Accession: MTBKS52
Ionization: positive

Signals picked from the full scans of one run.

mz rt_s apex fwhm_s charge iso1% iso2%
526.530 1046 1.1e2 3 - - -
586.533 1046 1.0e2 8 - - -
535.505 1046 8.4e1 12 - - -
728.699 1046 7.9e1 3 - - -
714.688 1046 7.7e1 6 - - -
563.536 1047 1.0e2 7 - - -
597.593 1047 1.0e2 6 - - -
560.524 1047 1.0e2 4 - - -
546.505 1047 8.9e1 5 - - -
699.650 1047 7.6e1 10 - - -
726.689 1047 6.4e1 3 - - -
528.557 1047 6.3e1 5 - - -
480.460 1047 4.8e1 14 - - -
470.478 1047 3.7e1 7 - - -
589.555 1047 1.1e2 14 - - -
561.512 1047 7.4e1 5 - - -
532.483 1047 7.0e1 4 - - -
712.655 1047 6.9e1 3 - - -
774.780 1047 4.1e1 4 - - -
771.734 1047 3.0e1 4 - - -
684.631 1048 1.1e2 2 - - -
520.491 1048 8.8e1 14 - - -
556.584 1048 7.0e1 8 - - -
717.694 1048 6.8e1 6 - - -
486.499 1048 3.6e1 4 - - -
690.686 1048 1.2e2 17 - - -
657.605 1048 8.6e1 6 - - -
746.745 1048 6.0e1 9 - - -
533.483 1048 5.9e1 4 - - -
557.469 1048 4.4e1 4 - - -
673.645 1049 1.1e2 15 - - -
718.713 1049 9.9e1 8 - - -
525.524 1049 7.3e1 11 - - -
772.770 1049 4.6e1 3 - - -
503.442 1049 2.8e1 5 - - -
677.676 1049 1.1e2 4 - - -
809.866 1049 4.0e1 6 - - -
557.566 1049 3.9e1 5 - - -
664.460 1049 2.6e1 5 - - -
659.626 1050 1.1e2 10 - - -
101.072 1050 1.1e2 18 - - -
546.504 1050 8.9e1 3 - - -
549.511 1050 8.1e1 8 - - -
729.691 1050 4.9e1 6 - - -
619.609 1050 1.1e2 5 - - -
671.627 1050 9.9e1 5 - - -
714.692 1050 7.9e1 4 - - -
482.470 1050 5.6e1 14 - - -
773.814 1050 3.2e1 3 - - -
763.514 1050 3.1e1 5 - - -
549.525 1051 8.2e1 4 - - -
634.897 1051 7.5e1 9 - - -
495.459 1051 3.9e1 6 - - -
498.906 1051 1.1e2 5 - - -
518.474 1051 6.6e1 5 - - -
338.352 1051 6.5e1 8 - - -
675.651 1052 1.1e2 3 - - -
510.503 1052 1.1e2 8 - - -
575.535 1052 9.0e1 7 - - -
601.534 1052 8.0e1 5 - - -
732.718 1052 6.6e1 6 - - -
599.630 1052 3.8e1 5 - - -
742.494 1052 3.5e1 3 - - -
686.443 1052 3.1e1 4 - - -
704.704 1052 1.0e2 5 - - -
567.562 1052 9.8e1 6 - - -
539.533 1052 8.4e1 3 - - -
494.477 1052 6.1e1 3 - - -
537.920 1052 4.2e1 10 - - -
706.713 1053 9.4e1 3 - - -
670.624 1053 9.2e1 10 - - -
611.619 1053 8.8e1 8 - - -
572.522 1053 7.6e1 3 - - -
570.599 1053 7.1e1 6 - - -
680.694 1053 1.2e2 8 - - -
642.597 1053 1.1e2 7 - - -
600.551 1053 9.6e1 5 - - -
628.584 1053 9.4e1 7 - - -
656.603 1053 9.4e1 4 - - -
691.675 1053 8.4e1 6 - - -
569.583 1053 6.9e1 5 - - -
531.436 1053 5.1e1 6 - - -
570.478 1053 3.6e1 4 - - -
129.988 1053 3.5e1 6 - - -
497.493 1053 3.2e1 4 - - -
585.638 1053 2.6e1 7 - - -
692.700 1054 1.1e2 6 - - -
553.545 1054 1.0e2 3 - - -
574.526 1054 9.8e1 4 - - -
534.501 1054 9.4e1 5 - - -
685.631 1054 6.9e1 6 - - -
413.280 1054 5.7e1 3 - - -
454.444 1054 3.9e1 4 - - -
614.571 1054 1.0e2 15 - - -
129.994 1054 4.1e1 4 - - -
591.557 1055 1.1e2 6 - - -
265.970 1055 1.1e2 23 - - -
631.603 1055 1.1e2 4 - - -
783.211 1055 1.1e2 2 - - -
581.589 1055 9.1e1 3 - - -
